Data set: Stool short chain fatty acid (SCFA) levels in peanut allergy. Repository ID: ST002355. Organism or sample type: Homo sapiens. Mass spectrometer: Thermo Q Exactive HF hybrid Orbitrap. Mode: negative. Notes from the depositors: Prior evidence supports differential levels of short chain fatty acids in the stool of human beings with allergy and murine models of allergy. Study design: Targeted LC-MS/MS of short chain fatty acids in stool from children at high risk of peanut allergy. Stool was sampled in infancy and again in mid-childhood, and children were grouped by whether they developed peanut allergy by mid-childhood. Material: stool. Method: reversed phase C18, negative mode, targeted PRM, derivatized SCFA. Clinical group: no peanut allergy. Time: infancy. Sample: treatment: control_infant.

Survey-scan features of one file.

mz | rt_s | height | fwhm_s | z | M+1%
174.9965 | 311 | 2.3e4 | 6 | - | -
264.0764 | 311 | 2.0e4 | 3 | - | -
475.9892 | 311 | 1.0e4 | 4 | - | -
404.8469 | 311 | 5.9e3 | 1 | - | -
399.0541 | 311 | 2.9e4 | 3 | - | -
299.0557 | 311 | 2.3e4 | 4 | - | -
377.0721 | 311 | 2.0e4 | 3 | - | -
181.0158 | 311 | 1.0e4 | 6 | - | -
461.0249 | 311 | 9.7e3 | 5 | - | -
301.0528 | 311 | 8.5e3 | 4 | - | -
348.0568 | 311 | 7.1e3 | 3 | - | -
276.9222 | 311 | 6.5e3 | 2 | - | -
398.8872 | 311 | 6.1e3 | 11 | - | -
366.8703 | 311 | 5.6e3 | 4 | - | -
228.9029 | 311 | 5.5e3 | 2 | - | -
237.9077 | 311 | 5.4e3 | 2 | - | -
397.9728 | 311 | 1.6e4 | 5 | - | -
245.9474 | 311 | 6.6e3 | 3 | - | -
438.8570 | 311 | 5.1e3 | 4 | - | -
411.8818 | 311 | 5.1e3 | 2 | - | -
344.8671 | 311 | 5.2e3 | 5 | - | -
399.9699 | 311 | 5.2e3 | 4 | - | -
300.9323 | 312 | 5.4e3 | 2 | - | -
215.0097 | 312 | 2.9e4 | 1 | - | -
199.8991 | 312 | 1.5e4 | 2 | - | -
266.9103 | 312 | 7.2e3 | 11 | - | -
354.8965 | 312 | 6.8e3 | 7 | - | -
345.8648 | 312 | 6.2e3 | 5 | - | -
339.9109 | 312 | 8.2e3 | 5 | - | -
168.9055 | 313 | 9.3e3 | 3 | - | -
171.9858 | 313 | 5.5e3 | 5 | - | -
169.0112 | 313 | 5.1e3 | 4 | - | -
271.9022 | 313 | 8.2e3 | 27 | - | -
158.8924 | 313 | 5.4e3 | 2 | - | -
174.9143 | 313 | 2.6e4 | 9 | - | -
199.8991 | 313 | 1.5e4 | 5 | - | -
366.9312 | 313 | 7.0e3 | 4 | - | -
256.9373 | 313 | 6.8e3 | 8 | - | -
396.8823 | 313 | 5.7e3 | 11 | - | -
231.9555 | 313 | 5.6e3 | 5 | - | -
235.8617 | 313 | 2.1e4 | 10 | - | -
183.9127 | 313 | 8.5e3 | 15 | - | -
190.8811 | 313 | 7.8e3 | 25 | - | -
392.8701 | 313 | 6.6e3 | 11 | - | -
355.8939 | 314 | 7.8e3 | 4 | - | -
212.9841 | 314 | 6.1e3 | 3 | - | -
162.9818 | 314 | 5.3e3 | 3 | - | -
196.9466 | 314 | 1.1e4 | 68 | - | -
182.9454 | 314 | 7.8e3 | 35 | - | -
423.8437 | 314 | 7.3e3 | 13 | - | -
181.0157 | 314 | 9.9e3 | 5 | - | -
207.9840 | 314 | 7.5e3 | 4 | - | -
283.9296 | 314 | 7.4e3 | 12 | - | -
182.9880 | 314 | 5.8e3 | 6 | - | -
300.9323 | 314 | 5.6e3 | 4 | - | -
199.0972 | 314 | 5.5e3 | 3 | - | -
222.9616 | 315 | 9.0e3 | 13 | - | -
187.8884 | 315 | 6.1e3 | 18 | - | -
210.9291 | 315 | 6.1e3 | 5 | - | -
227.9243 | 315 | 6.1e3 | 7 | - | -
496.0808 | 315 | 5.3e3 | 4 | - | -
228.9635 | 315 | 5.1e3 | 4 | - | -
350.0766 | 315 | 1.9e4 | 5 | - | -
171.0194 | 315 | 1.3e4 | 2 | - | -
155.8734 | 315 | 7.0e3 | 12 | - | -
303.9503 | 315 | 6.4e3 | 7 | - | -
232.9390 | 315 | 5.7e3 | 4 | - | -
206.0569 | 315 | 3.0e4 | 5 | - | -
377.0956 | 315 | 1.1e4 | 5 | - | -
239.0149 | 315 | 6.5e3 | 13 | - | -
215.9264 | 315 | 5.6e3 | 8 | - | -
186.9335 | 315 | 5.5e3 | 5 | - | -
413.0174 | 315 | 5.1e3 | 3 | - | -
314.0999 | 316 | 2.3e4 | 5 | - | -
352.0737 | 316 | 7.2e3 | 4 | - | -
240.9030 | 316 | 5.4e3 | 11 | - | -
398.8872 | 316 | 6.5e3 | 4 | - | -
183.9257 | 316 | 5.7e3 | 4 | - | -
389.8922 | 316 | 5.4e3 | 6 | - | -
232.9981 | 317 | 8.5e3 | 46 | - | -
327.9072 | 317 | 7.0e3 | 7 | - | -
187.9921 | 317 | 6.1e3 | 3 | - | -
411.8553 | 317 | 5.9e3 | 2 | - | -
363.8764 | 317 | 6.1e3 | 5 | - | -
228.9028 | 317 | 5.5e3 | 7 | - | -
385.9397 | 317 | 5.4e3 | 2 | - | -
183.0658 | 317 | 5.1e3 | 4 | - | -
282.0736 | 317 | 2.1e4 | 3 | - | -
168.9054 | 317 | 1.1e4 | 4 | - | -
168.0020 | 317 | 2.5e4 | 15 | - | -
215.0097 | 318 | 2.4e4 | 1 | - | -
180.8125 | 318 | 9.3e3 | 13 | - | -
177.9517 | 318 | 6.7e3 | 3 | - | -
158.0145 | 318 | 5.2e3 | 2 | - | -
318.8914 | 318 | 6.2e3 | 10 | - | -
168.9054 | 319 | 9.5e3 | 2 | - | -
250.9159 | 319 | 7.7e3 | 7 | - | -
252.9970 | 319 | 2.1e4 | 76 | - | -
339.9119 | 319 | 9.3e3 | 5 | - | -
332.9225 | 319 | 7.2e3 | 15 | - | -
283.9545 | 319 | 5.5e3 | 2 | - | -
199.8992 | 319 | 1.3e4 | 5 | - | -
196.9435 | 319 | 8.1e3 | 24 | - | -
288.9015 | 319 | 7.3e3 | 15 | - | -
289.8904 | 319 | 6.1e3 | 1 | - | -
187.9921 | 319 | 5.8e3 | 4 | - | -
325.9068 | 319 | 5.7e3 | 10 | - | -
481.8774 | 319 | 5.5e3 | 6 | - | -
189.0528 | 319 | 7.8e3 | 20 | - | -
210.9300 | 319 | 6.9e3 | 7 | - | -
183.0270 | 319 | 6.6e3 | 4 | - | -
156.9150 | 319 | 6.5e3 | 6 | - | -
162.9818 | 319 | 6.2e3 | 5 | - | -
323.9386 | 319 | 5.5e3 | 9 | - | -
228.9635 | 319 | 5.3e3 | 8 | - | -
308.8988 | 320 | 6.9e3 | 2 | - | -
489.8717 | 320 | 6.7e3 | 7 | - | -
243.0109 | 320 | 6.1e3 | 3 | - | -
178.9936 | 320 | 5.4e3 | 8 | - | -
383.8519 | 320 | 5.3e3 | 6 | - | -
174.9966 | 320 | 2.4e4 | 5 | - | -
235.9906 | 320 | 1.8e4 | 5 | - | -
207.9843 | 320 | 8.9e3 | 4 | - | -
169.0864 | 320 | 6.6e3 | 8 | - | -
437.8146 | 320 | 6.5e3 | 8 | - | -
184.8892 | 320 | 6.0e3 | 8 | - | -
181.0159 | 320 | 1.1e4 | 5 | - | -
158.8923 | 320 | 5.8e3 | 4 | - | -
417.9257 | 320 | 7.1e3 | 8 | - | -
366.9312 | 320 | 5.8e3 | 5 | - | -
294.8855 | 321 | 1.0e4 | 42 | - | -
368.8902 | 321 | 1.9e4 | 66 | - | -
331.1092 | 321 | 1.3e4 | 4 | - | -
164.9986 | 321 | 1.3e4 | 32 | - | -
362.1668 | 321 | 9.7e3 | 2 | - | -
436.8782 | 321 | 8.2e3 | 48 | - | -
160.9616 | 321 | 6.7e3 | 4 | - | -
192.9706 | 321 | 6.5e3 | 15 | - | -
200.9191 | 321 | 5.4e3 | 2 | - | -
164.0347 | 321 | 5.1e3 | 2 | - | -
168.9054 | 321 | 8.1e3 | 2 | - | -
411.8817 | 321 | 6.0e3 | 7 | - | -
288.9537 | 322 | 1.3e4 | 48 | - | -
244.9397 | 322 | 7.5e3 | 17 | - | -
363.8940 | 322 | 7.2e3 | 2 | - | -
238.0833 | 322 | 6.3e3 | 2 | - | -
325.8626 | 322 | 6.1e3 | 6 | - | -
154.8977 | 322 | 8.6e3 | 37 | - | -
308.8988 | 322 | 6.4e3 | 4 | - | -
300.9323 | 322 | 5.9e3 | 4 | - | -
327.9071 | 322 | 5.8e3 | 2 | - | -
174.9141 | 322 | 2.3e4 | 4 | - | -
168.9052 | 322 | 8.0e3 | 2 | - | -
281.8552 | 322 | 5.7e3 | 3 | - | -
290.9715 | 322 | 5.6e3 | 6 | - | -
222.9060 | 322 | 5.6e3 | 2 | - | -
185.0426 | 322 | 5.4e3 | 2 | - | -
171.9860 | 322 | 5.7e3 | 5 | - | -
328.0903 | 323 | 1.1e4 | 4 | - | -
207.8777 | 323 | 9.6e3 | 17 | - | -
199.8989 | 323 | 1.4e4 | 1 | - | -
226.9007 | 323 | 7.6e3 | 13 | - | -
442.8948 | 323 | 7.5e3 | 13 | - | -
294.9152 | 323 | 6.9e3 | 10 | - | -
204.9367 | 323 | 6.9e3 | 6 | - | -
359.8530 | 323 | 6.8e3 | 2 | - | -
323.9386 | 323 | 6.6e3 | 2 | - | -
366.9312 | 323 | 6.5e3 | 2 | - | -
402.8993 | 323 | 6.4e3 | 13 | - | -
227.9242 | 323 | 6.3e3 | 7 | - | -
169.0112 | 323 | 5.9e3 | 9 | - | -
224.8729 | 323 | 5.4e3 | 5 | - | -
180.8128 | 323 | 8.3e3 | 7 | - | -
339.9105 | 323 | 8.2e3 | 3 | - | -
418.8466 | 323 | 7.6e3 | 5 | - | -
411.8554 | 323 | 5.9e3 | 1 | - | -
357.8390 | 323 | 5.9e3 | 2 | - | -
369.9222 | 323 | 5.6e3 | 2 | - | -
290.0536 | 323 | 1.6e4 | 3 | - | -
287.9130 | 323 | 6.5e3 | 12 | - | -
171.9405 | 323 | 5.7e3 | 2 | - | -
303.9502 | 323 | 5.6e3 | 3 | - | -
164.8948 | 323 | 5.3e3 | 3 | - | -
178.9936 | 324 | 6.4e3 | 2 | - | -
398.8872 | 324 | 5.4e3 | 3 | - | -
420.2737 | 324 | 3.0e4 | 3 | - | -
168.9056 | 324 | 7.7e3 | 3 | - | -
177.9517 | 324 | 6.1e3 | 4 | - | -
453.8216 | 324 | 6.0e3 | 4 | - | -
243.0114 | 324 | 5.7e3 | 2 | - | -
366.8701 | 324 | 5.3e3 | 3 | - | -
354.8963 | 324 | 5.3e3 | 2 | - | -
174.9969 | 324 | 2.3e4 | 3 | - | -
199.8992 | 324 | 1.4e4 | 3 | - | -
188.8872 | 324 | 6.5e3 | 16 | - | -
196.9435 | 324 | 6.5e3 | 3 | - | -
228.9028 | 324 | 5.1e3 | 3 | - | -
235.9910 | 324 | 1.7e4 | 3 | - | -
207.9847 | 324 | 8.4e3 | 4 | - | -
189.8577 | 324 | 7.9e3 | 14 | - | -
190.9750 | 324 | 7.6e3 | 9 | - | -
207.0509 | 324 | 5.9e3 | 5 | - | -
421.2772 | 325 | 6.3e3 | 2 | - | -
243.0372 | 325 | 1.4e4 | 3 | - | -
294.1101 | 325 | 8.8e3 | 2 | - | -
308.9167 | 326 | 1.0e4 | 21 | - | -
199.0020 | 326 | 8.1e3 | 36 | - | -
322.9564 | 327 | 1.5e4 | 7 | - | -
216.0179 | 327 | 1.1e4 | 4 | - | -
401.9262 | 327 | 6.9e3 | 11 | - | -
434.9829 | 327 | 2.2e4 | 5 | - | -
344.0174 | 328 | 2.3e4 | 3 | - | -
461.0204 | 328 | 1.7e4 | 4 | - | -
343.9970 | 328 | 1.5e4 | 4 | - | -
198.9223 | 328 | 1.0e4 | 20 | - | -
475.1398 | 328 | 2.8e4 | 2 | - | -
293.0527 | 328 | 2.6e4 | 3 | - | -
312.0842 | 328 | 2.4e4 | 3 | - | -
328.0322 | 328 | 2.4e4 | 4 | - | -
314.0999 | 328 | 2.3e4 | 4 | - | -
261.0418 | 328 | 2.2e4 | 4 | - | -
456.1330 | 328 | 2.2e4 | 2 | - | -
388.9970 | 328 | 2.0e4 | 4 | - | -
385.9810 | 328 | 1.9e4 | 3 | - | -
432.9839 | 328 | 1.8e4 | 4 | - | -
336.0820 | 328 | 1.7e4 | 3 | - | -
296.0698 | 328 | 1.7e4 | 4 | - | -
399.9885 | 328 | 1.4e4 | 4 | - | -
269.0743 | 328 | 1.4e4 | 2 | - | -
344.0268 | 328 | 1.2e4 | 3 | - | -
331.9959 | 328 | 1.1e4 | 4 | - | -
202.9606 | 328 | 1.0e4 | 8 | - | -
450.0130 | 329 | 2.8e4 | 3 | - | -
418.9734 | 329 | 2.7e4 | 4 | - | -
223.1801 | 329 | 2.6e4 | 3 | - | -
382.0255 | 329 | 2.5e4 | 4 | - | -
490.0015 | 329 | 2.3e4 | 4 | - | -
396.0199 | 329 | 2.2e4 | 4 | - | -
408.0250 | 329 | 2.2e4 | 3 | - | -
352.0114 | 329 | 2.2e4 | 3 | - | -
313.9642 | 329 | 2.2e4 | 3 | - | -
340.9955 | 329 | 2.0e4 | 3 | - | -
378.0066 | 329 | 1.9e4 | 4 | - | -
412.0051 | 329 | 1.5e4 | 4 | - | -
330.0295 | 329 | 1.3e4 | 3 | - | -
494.9366 | 329 | 1.0e4 | 3 | - | -
498.9491 | 329 | 3.0e4 | 3 | - | -
437.9802 | 329 | 2.6e4 | 3 | - | -
327.9888 | 329 | 2.6e4 | 4 | - | -
428.0305 | 329 | 2.4e4 | 4 | - | -
358.0480 | 329 | 1.7e4 | 4 | - | -
459.9684 | 329 | 1.7e4 | 4 | - | -
317.9518 | 329 | 1.6e4 | 7 | - | -
344.0896 | 329 | 1.4e4 | 4 | - | -
342.9912 | 329 | 1.2e4 | 4 | - | -
395.9091 | 329 | 1.1e4 | 19 | - | -
486.9610 | 329 | 9.9e3 | 4 | - | -
339.0584 | 329 | 1.6e4 | 4 | - | -
210.9834 | 329 | 1.5e4 | 81 | - | -
216.9666 | 329 | 1.5e4 | 13 | - | -
360.9592 | 329 | 1.4e4 | 5 | - | -
328.0902 | 329 | 1.4e4 | 4 | - | -
180.9120 | 329 | 1.3e4 | 3 | - | -
406.9645 | 329 | 1.0e4 | 4 | - | -
208.0726 | 329 | 1.0e4 | 8 | - | -
196.9890 | 329 | 9.0e3 | 5 | - | -
478.9664 | 329 | 1.8e4 | 4 | - | -
213.1040 | 329 | 1.6e4 | 2 | - | -
393.9809 | 329 | 1.3e4 | 5 | - | -
379.9225 | 329 | 1.1e4 | 17 | - | -
320.9588 | 330 | 2.3e4 | 6 | - | -
288.0608 | 330 | 2.1e4 | 5 | - | -
250.0642 | 330 | 1.6e4 | 5 | - | -
181.9169 | 330 | 9.5e3 | 9 | - | -
282.9500 | 330 | 1.4e4 | 3 | - | -
206.0567 | 330 | 1.3e4 | 3 | - | -
172.9820 | 330 | 1.2e4 | 6 | - | -
178.0253 | 330 | 1.2e4 | 6 | - | -
245.1607 | 330 | 1.0e4 | 5 | - | -
394.9386 | 330 | 1.8e4 | 7 | - | -
277.9145 | 330 | 1.6e4 | 12 | - | -
194.9883 | 330 | 1.5e4 | 5 | - | -
308.9166 | 330 | 1.3e4 | 3 | - | -
294.0849 | 330 | 9.6e3 | 2 | - | -
180.9303 | 330 | 8.3e3 | 2 | - | -
226.9274 | 330 | 1.4e4 | 13 | - | -
155.0306 | 330 | 1.3e4 | 8 | - | -
384.8628 | 330 | 1.1e4 | 12 | - | -
310.8581 | 330 | 8.8e3 | 11 | - | -
159.8932 | 330 | 7.9e3 | 11 | - | -
228.9792 | 330 | 7.8e3 | 10 | - | -
350.9301 | 330 | 6.8e3 | 1 | - | -
189.0528 | 330 | 6.3e3 | 4 | - | -
235.9906 | 331 | 1.8e4 | 8 | - | -
344.9797 | 331 | 1.0e4 | 5 | - | -
199.8990 | 331 | 1.0e4 | 4 | - | -
495.8468 | 331 | 9.9e3 | 12 | - | -
207.9839 | 331 | 9.2e3 | 4 | - | -
163.0394 | 331 | 9.1e3 | 9 | - | -
256.9373 | 331 | 7.9e3 | 9 | - | -
158.0143 | 331 | 7.4e3 | 2 | - | -
325.9067 | 331 | 7.3e3 | 2 | - | -
442.8947 | 331 | 7.2e3 | 4 | - | -
209.9188 | 331 | 6.0e3 | 2 | - | -
187.9341 | 331 | 5.9e3 | 7 | - | -
173.0813 | 331 | 2.5e4 | 9 | - | -
181.0380 | 331 | 2.3e4 | 6 | - | -
159.9786 | 331 | 1.8e4 | 30 | - | -
269.9065 | 331 | 1.1e4 | 13 | - | -
154.8977 | 331 | 7.8e3 | 10 | - | -
316.9065 | 331 | 7.8e3 | 11 | - | -
421.8430 | 331 | 7.8e3 | 11 | - | -
187.8883 | 331 | 6.6e3 | 5 | - | -
243.0107 | 331 | 6.2e3 | 3 | - | -
168.9232 | 331 | 2.5e4 | 61 | - | -
292.9093 | 331 | 1.6e4 | 14 | - | -
219.9312 | 331 | 1.2e4 | 9 | - | -
348.9332 | 331 | 9.0e3 | 2 | - | -
271.9248 | 331 | 8.7e3 | 10 | - | -
190.9749 | 331 | 8.1e3 | 11 | - | -
154.9275 | 331 | 8.1e3 | 2 | - | -
152.9247 | 331 | 7.0e3 | 11 | - | -
226.9004 | 331 | 6.9e3 | 10 | - | -
384.8756 | 331 | 5.7e3 | 4 | - | -
174.9966 | 331 | 2.4e4 | 5 | - | -
324.8592 | 331 | 1.4e4 | 11 | - | -
181.9263 | 331 | 1.2e4 | 11 | - | -
181.0158 | 331 | 1.2e4 | 8 | - | -
348.8597 | 331 | 1.1e4 | 13 | - | -
244.9397 | 331 | 8.3e3 | 10 | - | -
410.8131 | 331 | 6.9e3 | 4 | - | -
250.8876 | 331 | 5.3e3 | 3 | - | -
218.9999 | 332 | 8.5e3 | 10 | - | -
295.1051 | 332 | 7.5e3 | 2 | - | -
252.9036 | 332 | 7.3e3 | 5 | - | -
355.8937 | 332 | 7.3e3 | 4 | - | -
189.0165 | 332 | 7.2e3 | 8 | - | -
282.8800 | 332 | 7.0e3 | 9 | - | -
187.8606 | 332 | 7.0e3 | 8 | - | -
218.0151 | 332 | 1.7e4 | 6 | - | -
160.8920 | 332 | 8.6e3 | 3 | - | -
284.9546 | 332 | 6.9e3 | 2 | - | -
453.8217 | 332 | 6.4e3 | 3 | - | -
343.8676 | 332 | 1.3e4 | 11 | - | -
221.9028 | 332 | 1.3e4 | 11 | - | -
492.1204 | 332 | 9.7e3 | 2 | - | -
278.9303 | 332 | 6.8e3 | 5 | - | -
227.9668 | 332 | 5.8e3 | 4 | - | -
326.8549 | 333 | 8.1e3 | 10 | - | -
377.8443 | 333 | 6.6e3 | 6 | - | -
366.9312 | 333 | 6.4e3 | 2 | - | -
169.0112 | 333 | 5.1e3 | 6 | - | -
314.9356 | 333 | 2.2e4 | 6 | - | -
241.8922 | 333 | 1.4e4 | 12 | - | -
324.9643 | 333 | 1.1e4 | 7 | - | -
209.8335 | 333 | 8.4e3 | 10 | - | -
401.9261 | 333 | 7.8e3 | 2 | - | -
316.0170 | 333 | 6.4e3 | 3 | - | -
199.8990 | 333 | 1.4e4 | 4 | - | -
276.9324 | 333 | 9.3e3 | 7 | - | -
351.9013 | 333 | 9.1e3 | 11 | - | -
339.9114 | 333 | 8.2e3 | 2 | - | -
225.9155 | 333 | 7.8e3 | 10 | - | -
267.8483 | 333 | 7.2e3 | 8 | - | -
185.0426 | 333 | 6.6e3 | 2 | - | -
162.9818 | 333 | 6.2e3 | 9 | - | -
257.8195 | 333 | 5.6e3 | 2 | - | -
318.8720 | 333 | 5.2e3 | 2 | - | -
264.0741 | 333 | 1.1e4 | 7 | - | -
342.8253 | 333 | 8.3e3 | 3 | - | -
193.9263 | 333 | 8.1e3 | 7 | - | -
166.9427 | 333 | 6.8e3 | 5 | - | -
239.0149 | 333 | 6.8e3 | 6 | - | -
179.9977 | 334 | 1.5e4 | 6 | - | -
392.9522 | 334 | 1.1e4 | 6 | - | -
154.9275 | 334 | 7.5e3 | 9 | - | -
304.9070 | 334 | 1.6e4 | 5 | - | -
306.9038 | 334 | 1.3e4 | 5 | - | -
224.9133 | 334 | 1.1e4 | 10 | - | -
207.8776 | 334 | 9.0e3 | 11 | - | -
402.8994 | 334 | 8.1e3 | 5 | - | -
372.9776 | 334 | 7.8e3 | 4 | - | -
226.8710 | 334 | 6.1e3 | 7 | - | -
265.9109 | 334 | 5.8e3 | 7 | - | -
338.8595 | 334 | 5.3e3 | 4 | - | -
205.8394 | 334 | 2.6e4 | 10 | - | -
352.0768 | 334 | 2.5e4 | 4 | - | -
276.0574 | 334 | 1.3e4 | 4 | - | -
383.0065 | 334 | 1.2e4 | 4 | - | -
330.8996 | 334 | 1.1e4 | 13 | - | -
352.8726 | 334 | 1.1e4 | 12 | - | -
339.9114 | 334 | 9.6e3 | 4 | - | -
492.8064 | 334 | 8.0e3 | 10 | - | -
374.0590 | 334 | 7.8e3 | 3 | - | -
279.9381 | 334 | 7.6e3 | 5 | - | -
335.9825 | 334 | 7.4e3 | 3 | - | -
212.9840 | 334 | 6.9e3 | 7 | - | -
316.9326 | 334 | 6.4e3 | 6 | - | -
438.8746 | 334 | 5.9e3 | 2 | - | -
314.1000 | 334 | 5.6e3 | 2 | - | -
